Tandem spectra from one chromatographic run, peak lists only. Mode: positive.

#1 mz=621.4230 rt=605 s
strong (> 15 %): [74.0971, 183.1624]
weak (≤ 15 %): [128.0445, 147.1861, 185.1594, 206.7870, 275.9766, 303.3260, 412.6764, 461.9938]

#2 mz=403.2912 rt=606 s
strong (> 15 %): [74.0971, 375.1694]
weak (≤ 15 %): [80.9485, 183.1627, 343.1314, 381.8551, 398.1849]

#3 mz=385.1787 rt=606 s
strong (> 15 %): [80.9484, 385.1781]
weak (≤ 15 %): [63.0146, 74.0970, 80.9529, 82.9454, 92.1300, 327.1828]

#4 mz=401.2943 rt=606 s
strong (> 15 %): [74.0971, 343.1314]
weak (≤ 15 %): [57.0705, 74.9314, 80.9484, 129.8517, 183.1622, 351.8092]

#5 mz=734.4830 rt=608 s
strong (> 15 %): [74.0971, 183.1628, 184.0734, 185.1597]
weak (≤ 15 %): [80.9482, 103.8770, 147.1860, 222.9259, 222.9457, 309.3427]

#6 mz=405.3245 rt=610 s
strong (> 15 %): [74.0971, 140.0379]
weak (≤ 15 %): [50.9568, 57.0705, 141.0395, 144.0570, 155.9756, 333.0818]

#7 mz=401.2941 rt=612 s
strong (> 15 %): [74.0971, 217.0437, 343.1320]
weak (≤ 15 %): [57.0706, 80.9483, 147.1858, 183.1620, 217.0181, 303.3265]

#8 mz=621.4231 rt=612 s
strong (> 15 %): [74.0971, 183.1624]
weak (≤ 15 %): [57.0707, 147.1859, 185.1591, 303.3270, 314.6788, 606.6760, 608.2595, 621.4185]

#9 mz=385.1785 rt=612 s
strong (> 15 %): [80.9485, 385.1782]
weak (≤ 15 %): [74.0968, 75.0590, 79.0343, 82.9455, 230.8712]

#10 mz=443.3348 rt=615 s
strong (> 15 %): [74.0970, 80.9484, 217.1047, 303.3266, 385.1788]
weak (≤ 15 %): [246.8525, 291.1519, 317.9762, 421.7132, 431.6538]

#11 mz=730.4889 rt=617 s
strong (> 15 %): [74.0971, 183.1625]
weak (≤ 15 %): [147.1854, 172.9028, 185.1595, 218.0197, 318.2814]

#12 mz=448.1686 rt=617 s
strong (> 15 %): [74.0970, 320.2562]
weak (≤ 15 %): [288.0459]

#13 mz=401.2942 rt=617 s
strong (> 15 %): [74.0971]
weak (≤ 15 %): [71.9267, 80.9487, 135.9882, 183.1623, 220.7504, 221.1447, 221.1683, 243.0885, 343.1317]

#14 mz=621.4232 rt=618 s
strong (> 15 %): [74.0971, 183.1623]
weak (≤ 15 %): [147.1859, 163.1045, 185.1594, 241.1161, 303.3173]

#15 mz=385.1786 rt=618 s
strong (> 15 %): [80.9484, 385.1786]
weak (≤ 15 %): [74.0968, 82.9453, 173.0783, 221.7842, 221.8084, 276.9040, 302.1028, 349.2427]

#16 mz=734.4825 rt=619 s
strong (> 15 %): [74.0971, 183.1627, 184.0733, 185.1590]
weak (≤ 15 %): [80.9483, 105.0199, 147.1855, 185.0765, 294.2274, 303.3305]

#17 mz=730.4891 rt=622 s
strong (> 15 %): [74.0971, 183.1625, 217.0755]
weak (≤ 15 %): [147.1857, 185.1592, 212.1301, 292.2284, 294.2250, 303.3188, 413.0530]

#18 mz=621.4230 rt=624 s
strong (> 15 %): [74.0971, 183.1624]
weak (≤ 15 %): [138.0830, 147.1856, 185.1595, 218.1998, 218.2261, 342.0964, 365.1891]

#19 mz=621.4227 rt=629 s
strong (> 15 %): [74.0971, 183.1623, 185.1593]
weak (≤ 15 %): [57.0707, 94.9251, 147.1855, 243.8571, 303.3384, 475.0068]

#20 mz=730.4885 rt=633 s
strong (> 15 %): [74.0970, 147.1855, 183.1622, 185.1593]
weak (≤ 15 %): [57.0706, 80.9482, 292.2294, 294.2253, 303.3394, 401.2931]

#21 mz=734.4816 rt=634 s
strong (> 15 %): [74.0970, 183.1622, 184.0735, 185.1593]
weak (≤ 15 %): [75.1004, 80.9483, 147.1856, 184.1650, 185.0763, 294.2245]

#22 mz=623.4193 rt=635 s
strong (> 15 %): [74.0970, 183.1622, 185.1592]
weak (≤ 15 %): [75.1005, 147.1856, 184.1650, 218.2260, 275.3308, 303.3195, 435.1917]

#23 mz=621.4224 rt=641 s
strong (> 15 %): [74.0971, 183.1624]
weak (≤ 15 %): [57.0705, 147.1855, 185.1591, 217.2418, 217.2689, 366.3935, 464.7696, 588.9795]

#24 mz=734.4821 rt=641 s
strong (> 15 %): [74.0971, 183.1623, 184.0733, 185.1598]
weak (≤ 15 %): [80.9483, 125.0007, 147.1852, 191.1393, 294.2273, 303.3326]

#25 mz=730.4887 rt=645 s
strong (> 15 %): [74.0971, 183.1624, 185.1596]
weak (≤ 15 %): [57.0706, 147.1855, 292.2278, 294.2261, 401.2922, 403.2918, 442.9968]

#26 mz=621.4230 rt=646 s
strong (> 15 %): [74.0971, 183.1624]
weak (≤ 15 %): [57.0705, 147.1856, 185.1594]

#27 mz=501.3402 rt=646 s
strong (> 15 %): [74.0971, 217.0469, 501.3338]
weak (≤ 15 %): [74.1010, 80.9483, 217.0214, 303.3426, 385.1787]

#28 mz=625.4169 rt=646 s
strong (> 15 %): [74.0971, 183.1621, 185.1595]
weak (≤ 15 %): [57.0705, 133.1176, 147.1857, 303.3215, 375.8803, 500.3056, 602.3484]

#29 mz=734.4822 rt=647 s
strong (> 15 %): [74.0971, 183.1626, 185.1594]
weak (≤ 15 %): [80.9482, 147.1858, 184.0731, 186.1631, 271.9593]

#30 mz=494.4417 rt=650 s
strong (> 15 %): [74.0971]
weak (≤ 15 %): [57.0706, 72.9477, 87.0447, 223.0544, 303.3310]

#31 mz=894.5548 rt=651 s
strong (> 15 %): [74.0971, 147.1858, 183.1625, 185.1593, 403.2914]
weak (≤ 15 %): [192.8198, 292.2298, 298.0978, 303.3367, 401.2933]

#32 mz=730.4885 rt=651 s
strong (> 15 %): [74.0971, 183.1624, 185.1594]
weak (≤ 15 %): [57.0706, 147.1857, 184.1653, 292.2281, 294.2243, 401.2957, 403.2921]

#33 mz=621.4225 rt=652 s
strong (> 15 %): [74.0971, 183.1624, 358.2358]
weak (≤ 15 %): [147.1857, 185.1592, 217.1815, 322.2589, 340.2250, 340.2696, 381.2513]

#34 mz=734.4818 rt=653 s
strong (> 15 %): [74.0971, 183.1624, 185.1594]
weak (≤ 15 %): [147.1862, 184.1659, 186.1630, 294.2262, 303.3166, 403.2922, 405.2871]

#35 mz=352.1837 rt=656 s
strong (> 15 %): [74.0971, 96.0788, 132.0551, 134.0524]
weak (≤ 15 %): [52.9277, 80.9481, 219.1467, 255.7532, 303.3347]

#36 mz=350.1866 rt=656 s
strong (> 15 %): [74.0970, 96.0788, 132.0552, 217.0937]
weak (≤ 15 %): [303.3425, 342.8182]

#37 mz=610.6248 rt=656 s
strong (> 15 %): [74.0971, 281.2954, 282.2794, 299.3064]
weak (≤ 15 %): [50.0658, 57.0707, 138.8535, 146.0263, 234.0057, 537.5345]

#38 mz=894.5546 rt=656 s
strong (> 15 %): [74.0971, 147.1853, 183.1624, 185.1592, 303.3232, 403.2920]
weak (≤ 15 %): [292.2289, 401.2933, 600.3473, 868.3947]

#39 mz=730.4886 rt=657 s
strong (> 15 %): [74.0971, 183.1623, 185.1593]
weak (≤ 15 %): [57.0708, 147.1856, 292.2280, 294.2247, 401.2968, 403.2897]

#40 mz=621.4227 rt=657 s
strong (> 15 %): [74.0971, 183.1623]
weak (≤ 15 %): [57.0706, 147.1857, 185.1594, 217.9142]

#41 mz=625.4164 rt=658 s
strong (> 15 %): [74.0971, 183.1624, 185.1594]
weak (≤ 15 %): [75.1002, 147.1854, 217.9670, 217.9937, 251.9576, 297.3064, 303.3356]

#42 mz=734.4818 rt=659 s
strong (> 15 %): [74.0971, 183.1625, 185.1595]
weak (≤ 15 %): [75.1000, 147.1861, 184.1653, 186.1613, 294.2249, 303.3329, 403.2904]

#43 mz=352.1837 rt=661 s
strong (> 15 %): [74.0971, 96.0789, 132.0553, 134.0524]
weak (≤ 15 %): [56.9025, 67.0264, 80.9482, 82.9457, 267.7544, 303.3311]

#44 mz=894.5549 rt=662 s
strong (> 15 %): [74.0971, 147.1856, 183.1624, 185.1593, 217.0894, 401.2935, 403.2903]
weak (≤ 15 %): [294.2253, 303.3316, 405.2852]

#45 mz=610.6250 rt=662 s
strong (> 15 %): [74.0971, 281.2942, 282.2791, 299.3064]
weak (≤ 15 %): [89.9113, 191.7822, 303.3173, 498.2728, 537.5336]

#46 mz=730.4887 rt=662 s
strong (> 15 %): [74.0971, 147.1857, 183.1625, 185.1593]
weak (≤ 15 %): [292.2281, 294.2249, 303.3216, 401.2940, 403.2918]

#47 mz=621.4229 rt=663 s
strong (> 15 %): [74.0971, 183.1624, 185.1593]
weak (≤ 15 %): [147.1857, 184.1656, 217.0455, 303.3145, 303.3498]

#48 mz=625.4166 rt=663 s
strong (> 15 %): [74.0971, 183.1626, 185.1594, 217.9554]
weak (≤ 15 %): [75.1008, 100.0050, 101.0262, 147.1853, 153.1797, 303.3309]

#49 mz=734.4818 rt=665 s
strong (> 15 %): [74.0971, 183.1626, 185.1593]
weak (≤ 15 %): [75.1004, 147.1856, 184.1650, 303.3346, 380.0353, 405.2853, 406.7903]

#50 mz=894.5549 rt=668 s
strong (> 15 %): [74.0970, 147.1848, 183.1625, 185.1593, 403.2897]
weak (≤ 15 %): [111.0660, 292.2268, 352.3109, 365.7244, 401.2950]

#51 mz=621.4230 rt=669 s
strong (> 15 %): [74.0971, 183.1624]
weak (≤ 15 %): [57.0706, 147.1858, 184.1647, 185.1594, 217.9546, 303.3367]

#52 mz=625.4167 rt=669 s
strong (> 15 %): [74.0971, 183.1623, 185.1594, 217.2742]
weak (≤ 15 %): [66.0620, 75.1003, 147.1850, 281.3488, 303.3273, 554.2072]

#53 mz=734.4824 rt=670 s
strong (> 15 %): [74.0971, 147.1857, 183.1623, 185.1595]
weak (≤ 15 %): [117.9724, 218.1508, 218.1766, 294.2275, 303.3420]

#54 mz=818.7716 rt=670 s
strong (> 15 %): [74.0971, 182.1541, 200.1645, 217.2488]
weak (≤ 15 %): [57.0704, 137.9460, 303.3429, 443.8630, 446.3994, 649.9113]

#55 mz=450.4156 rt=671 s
strong (> 15 %): [74.0971]
weak (≤ 15 %): [57.0707, 60.0280, 62.0201, 89.0606, 93.0706, 220.0965]

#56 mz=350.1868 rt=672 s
strong (> 15 %): [74.0971, 96.0788, 132.0553]
weak (≤ 15 %): [78.0512, 80.9484, 81.0724, 234.8736, 303.3394]

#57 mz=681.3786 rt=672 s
strong (> 15 %): [74.0971, 132.0550, 134.0519, 217.8389]
weak (≤ 15 %): [57.0704, 75.1003, 142.1587, 143.1622, 183.1620, 243.1195]

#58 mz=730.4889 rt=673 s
strong (> 15 %): [74.0971, 183.1624, 185.1593]
weak (≤ 15 %): [147.1856, 184.1651, 292.2276, 294.2245, 303.3418, 401.2958, 403.2895]

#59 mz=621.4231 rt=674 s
strong (> 15 %): [74.0971, 183.1624, 185.1594]
weak (≤ 15 %): [57.0708, 147.1856, 204.8911, 303.3084, 303.3457]

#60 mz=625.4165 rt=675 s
strong (> 15 %): [74.0970, 183.1623, 185.1598]
weak (≤ 15 %): [147.1856, 303.3236, 617.4677]

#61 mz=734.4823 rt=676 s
strong (> 15 %): [74.0970, 183.1621, 185.1589, 218.1515]
weak (≤ 15 %): [147.1856, 218.1259, 303.3206, 437.1078, 551.2714, 676.5382]

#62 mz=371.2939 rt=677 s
strong (> 15 %): [74.0970, 219.0261]
weak (≤ 15 %): [57.0705, 80.9484, 129.9874, 131.1340, 261.2905]

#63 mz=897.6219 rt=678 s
strong (> 15 %): [74.0971]
weak (≤ 15 %): [250.2277, 386.2713, 399.2273, 459.3597, 640.6278, 661.6694]

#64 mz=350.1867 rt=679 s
strong (> 15 %): [74.0970, 80.9484, 132.0552]
weak (≤ 15 %): [55.0562, 96.0788, 223.8903, 280.0049]

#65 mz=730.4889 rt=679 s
strong (> 15 %): [74.0971, 183.1625]
weak (≤ 15 %): [106.9630, 147.1854, 185.1601, 216.9460, 324.7295, 360.2061, 446.3675, 514.4292]

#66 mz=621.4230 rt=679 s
strong (> 15 %): [74.0971, 183.1625]
weak (≤ 15 %): [57.0705, 89.9166, 96.9424, 147.1857, 185.1592, 294.9809, 303.3413]

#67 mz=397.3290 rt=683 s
strong (> 15 %): [217.8779, 397.3286]
weak (≤ 15 %): [80.9484, 156.9847, 303.3315, 339.1587]

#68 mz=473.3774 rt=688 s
strong (> 15 %): [74.0971, 357.1480]
weak (≤ 15 %): [57.0706, 58.0334, 79.9773, 80.9485, 219.8562, 226.9442, 246.1416, 312.9801]

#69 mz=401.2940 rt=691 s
strong (> 15 %): [74.0971]
weak (≤ 15 %): [69.0709, 80.9485, 90.9774, 123.9122, 147.1856, 183.1624, 206.8951, 217.8166, 303.3403]

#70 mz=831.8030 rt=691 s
strong (> 15 %): [196.1698, 213.1963]
weak (≤ 15 %): [74.0970, 95.0859, 179.8994, 371.1589, 460.4142, 477.4432, 568.6486, 779.3881]

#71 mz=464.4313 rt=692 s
strong (> 15 %): [74.0971]
weak (≤ 15 %): [57.0704, 102.8872, 195.1246, 222.0303, 222.0519, 357.1485, 449.2374]

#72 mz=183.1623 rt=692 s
strong (> 15 %): [74.0971, 113.9640]
weak (≤ 15 %): [56.9428, 57.0706, 72.9379, 90.9480, 131.9744, 141.9581, 154.9901, 159.9691]

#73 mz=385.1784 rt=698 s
strong (> 15 %): [217.8974, 385.1783]
weak (≤ 15 %): [74.0970, 80.9483, 82.9460, 142.1361, 217.9226, 223.9963, 303.3325, 382.2320]

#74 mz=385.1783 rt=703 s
strong (> 15 %): [217.8998, 385.1787]
weak (≤ 15 %): [74.0971, 80.9485, 82.9452, 303.3259]

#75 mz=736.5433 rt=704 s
strong (> 15 %): [57.0707, 74.0971]
weak (≤ 15 %): [218.9362, 303.3242, 357.1472, 383.1359, 439.2005, 495.2647, 551.3234, 602.6004]

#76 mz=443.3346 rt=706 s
strong (> 15 %): [218.1270, 385.1788, 443.3357]
weak (≤ 15 %): [74.0969, 80.9484, 270.8250, 303.3216, 417.3389]

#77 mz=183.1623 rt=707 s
strong (> 15 %): [72.9377, 74.0971, 113.9640, 131.9744]
weak (≤ 15 %): [56.9429, 57.0706, 90.9487, 97.9694, 141.9592, 159.9692]

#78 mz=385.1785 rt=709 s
strong (> 15 %): [217.8945, 385.1790]
weak (≤ 15 %): [74.0968, 110.9887, 143.1451, 199.9379, 242.1005, 303.3239]

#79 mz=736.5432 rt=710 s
strong (> 15 %): [74.0971]
weak (≤ 15 %): [57.0706, 219.0166, 327.0785, 383.1409, 439.2029, 495.2663, 551.3290, 607.3917, 663.4586]

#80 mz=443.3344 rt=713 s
strong (> 15 %): [385.1792, 443.3347]
weak (≤ 15 %): [64.8888, 74.0969, 80.9484, 94.0481, 191.8225, 224.0999]

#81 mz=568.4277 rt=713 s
strong (> 15 %): [74.0971]
weak (≤ 15 %): [57.0707, 80.9482, 159.9999, 436.0321]

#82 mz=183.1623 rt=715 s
strong (> 15 %): [72.9378, 74.0970, 113.9639, 131.9743, 159.9689]
weak (≤ 15 %): [56.9429, 57.0706, 97.9689, 141.9583, 154.9903]

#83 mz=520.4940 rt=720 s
strong (> 15 %): [74.0971]
weak (≤ 15 %): [57.0706, 80.9484, 218.9393, 218.9655, 303.3284, 307.3661]

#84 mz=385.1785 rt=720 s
strong (> 15 %): [217.8032, 385.1782]
weak (≤ 15 %): [51.0197, 74.0969, 80.9481, 111.0982, 168.0578, 303.3253]

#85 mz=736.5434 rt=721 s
strong (> 15 %): [74.0971, 219.8384]
weak (≤ 15 %): [52.9441, 57.0706, 76.9210, 82.9944, 357.1502, 384.2395, 495.2639, 614.3694]

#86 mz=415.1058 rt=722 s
strong (> 15 %): [80.9484, 357.1471]
weak (≤ 15 %): [73.8761, 82.9453, 218.2367, 298.2726, 303.3116, 303.3465, 358.3071, 398.1718]

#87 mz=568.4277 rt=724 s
strong (> 15 %): [74.0971]
weak (≤ 15 %): [63.9453, 90.9772, 303.3276, 325.2025]

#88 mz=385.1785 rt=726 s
strong (> 15 %): [385.1784]
weak (≤ 15 %): [55.9119, 74.0970, 82.9455, 97.0819, 178.8972, 191.0140, 218.9410]

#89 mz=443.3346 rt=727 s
strong (> 15 %): [385.1788, 443.3346]
weak (≤ 15 %): [74.0970, 80.9482, 145.1830, 420.4391]

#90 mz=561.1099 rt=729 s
strong (> 15 %): [74.0971, 357.1472]
weak (≤ 15 %): [57.9507, 74.9933, 86.1150, 87.0717, 98.9908, 297.2458]

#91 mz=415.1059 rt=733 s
strong (> 15 %): [80.9485, 357.1471]
weak (≤ 15 %): [82.9455, 90.9770, 163.9164, 217.8488, 303.3179, 357.0960, 398.1721, 407.3263]

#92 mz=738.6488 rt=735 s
strong (> 15 %): [457.3769, 738.6489]
weak (≤ 15 %): [74.0971, 82.0701, 140.9531, 241.2400, 284.0482, 290.2147, 340.1137, 427.9055]

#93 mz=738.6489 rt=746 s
strong (> 15 %): [457.3767, 738.6489]
weak (≤ 15 %): [74.0971, 82.0700, 303.3129, 303.3447, 357.1458, 364.1311]

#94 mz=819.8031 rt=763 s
strong (> 15 %): [210.1853, 217.0305, 227.2123]
weak (≤ 15 %): [74.0972, 224.7902, 303.3334, 465.4422, 474.4264, 491.4539, 612.3041]

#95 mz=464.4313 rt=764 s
strong (> 15 %): [74.0972, 357.1476]
weak (≤ 15 %): [57.0706, 69.0519, 204.7850, 390.8894, 427.1769]

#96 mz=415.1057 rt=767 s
strong (> 15 %): [80.9484, 357.1472]
weak (≤ 15 %): [82.9454, 90.9774, 153.1738, 284.7625, 357.1909, 357.1996]

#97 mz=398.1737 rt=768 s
strong (> 15 %): [216.9835, 357.1470]
weak (≤ 15 %): [217.0106, 303.3297, 347.2040]

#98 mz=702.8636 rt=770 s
strong (> 15 %): [90.9771, 158.9641, 226.9516, 371.1629]
weak (≤ 15 %): [63.0960, 81.9188, 129.9871, 273.7640]

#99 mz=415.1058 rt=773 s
strong (> 15 %): [80.9484, 357.1472]
weak (≤ 15 %): [53.0145, 82.9453, 90.9773, 218.1841, 303.3302, 357.0965, 398.1726]

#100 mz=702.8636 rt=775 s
strong (> 15 %): [90.9771, 158.9642, 226.9515, 371.1613]
weak (≤ 15 %): [51.8954, 116.9260, 129.9872, 303.3408, 358.0814, 467.3252]

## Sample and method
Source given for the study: environmental samples
Instrument: Q Exactive
This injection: setting: shipboard incubation experiment; depth: 95m; material: seawater dissolved organic matter (PPL extract); time: start (T0); method: LC-MS/MS positive mode, Q Exactive
Data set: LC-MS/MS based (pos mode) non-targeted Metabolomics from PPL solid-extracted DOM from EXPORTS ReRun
